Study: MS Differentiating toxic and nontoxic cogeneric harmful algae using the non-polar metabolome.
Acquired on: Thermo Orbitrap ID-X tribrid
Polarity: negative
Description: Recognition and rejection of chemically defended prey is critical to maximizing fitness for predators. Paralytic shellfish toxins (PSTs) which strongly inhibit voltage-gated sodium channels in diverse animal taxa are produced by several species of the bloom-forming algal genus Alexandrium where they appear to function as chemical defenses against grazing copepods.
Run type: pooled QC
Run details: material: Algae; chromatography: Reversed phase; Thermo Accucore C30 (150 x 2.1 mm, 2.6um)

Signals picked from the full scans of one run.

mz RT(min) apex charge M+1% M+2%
275.202 2.86 1.4e5 - - -
830.470 2.87 6.9e5 1 65 25
957.559 2.87 5.7e5 1 62 27
767.474 2.87 5.4e5 1 49 -
173.435 2.87 5.0e5 - - -
931.689 2.87 3.1e5 1 66 -
563.431 2.87 2.3e5 - - -
820.123 2.87 2.0e5 - - -
958.547 2.87 1.3e5 - - -
443.248 2.87 1.3e5 - - -
1729.051 2.87 1.3e5 - - -
826.376 2.87 1.1e5 - - -
1726.043 2.88 4.7e5 1 88 -
1072.555 2.88 4.5e5 - - -
861.483 2.88 2.7e5 1 83 -
806.917 2.88 2.3e5 - - -
505.333 2.88 2.1e5 - - -
762.517 2.88 1.8e5 - - -
1017.570 2.88 1.7e5 - - -
724.501 2.88 1.6e5 - - -
1850.836 2.88 1.6e5 - - -
994.577 2.88 1.2e5 - - -
839.564 2.89 6.9e5 1 41 -
682.490 2.89 5.0e5 1 43 -
173.436 2.89 4.1e5 - - -
911.586 2.89 2.7e5 - - -
925.463 2.89 2.1e5 1 65 -
1536.951 2.89 1.1e5 - - -
580.339 2.89 2.9e5 1 57 -
1117.542 2.89 2.2e5 1 86 -
619.530 2.89 1.1e5 - - -
747.484 2.90 6.6e5 1 49 -
565.483 2.90 5.2e5 1 38 -
724.439 2.90 4.1e5 1 47 -
680.510 2.90 3.7e5 1 42 -
761.488 2.90 3.5e5 1 61 -
703.456 2.90 2.9e5 1 51 35
1728.047 2.90 2.6e5 - - -
841.474 2.90 1.9e5 - - -
495.406 2.90 1.7e5 - - -
679.552 2.90 1.7e5 - - -
1073.558 2.90 1.6e5 - - -
818.494 2.90 1.4e5 - - -
767.462 2.90 1.3e5 - - -
705.568 2.90 1.2e5 - - -
241.057 2.90 1.2e5 - - -
635.562 2.90 1.2e5 - - -
683.391 2.90 1.1e5 - - -
737.594 2.90 1.1e5 - - -
539.469 2.91 6.8e5 1 37 -
723.484 2.91 6.5e5 1 65 -
165.041 2.91 5.0e5 - - -
223.029 2.91 4.0e5 - - -
521.459 2.91 3.4e5 1 39 -
637.541 2.91 2.7e5 1 63 -
313.079 2.91 2.6e5 - - -
563.504 2.91 2.4e5 - - -
387.097 2.91 2.4e5 - - -
693.567 2.91 1.9e5 - - -
611.525 2.91 1.8e5 1 60 -
722.472 2.91 1.8e5 - - -
240.060 2.91 1.6e5 - - -
695.583 2.91 1.1e5 - - -
625.385 2.92 6.8e5 1 40 -
637.386 2.92 6.3e5 1 34 -
1027.564 2.92 5.5e5 1 72 -
595.494 2.92 3.4e5 - - -
663.448 2.92 3.3e5 1 49 -
950.600 2.92 3.2e5 1 58 -
533.459 2.92 1.8e5 - - -
665.572 2.92 1.4e5 - - -
871.508 2.92 1.4e5 - - -
723.578 2.92 1.3e5 - - -
691.552 2.92 1.3e5 - - -
563.468 2.92 1.3e5 - - -
707.547 2.92 1.2e5 - - -
579.463 2.92 1.2e5 - - -
721.562 2.92 1.1e5 - - -
887.499 2.92 1.0e5 - - -
711.423 2.93 5.1e5 - - -
787.468 2.93 4.3e5 1 44 -
867.559 2.93 2.8e5 1 56 -
487.395 2.93 1.7e5 - - -
597.510 2.93 1.6e5 1 36 -
655.413 2.93 1.6e5 - - -
732.467 2.93 1.6e5 1 56 -
595.530 2.93 1.3e5 - - -
451.416 2.93 1.2e5 - - -
345.104 2.93 1.1e5 - - -
721.599 2.93 1.1e5 - - -
608.497 2.93 1.1e5 - - -
999.536 2.94 1.2e5 - - -
898.627 2.95 5.8e5 1 53 -
823.569 2.95 5.5e5 1 56 16
1047.552 2.95 2.1e5 - - -
159.975 2.95 1.4e5 - - -
689.500 2.95 1.3e5 - - -
894.551 2.95 1.2e5 1 81 -
778.457 2.96 3.8e5 1 29 -
712.426 2.96 2.3e5 - - -
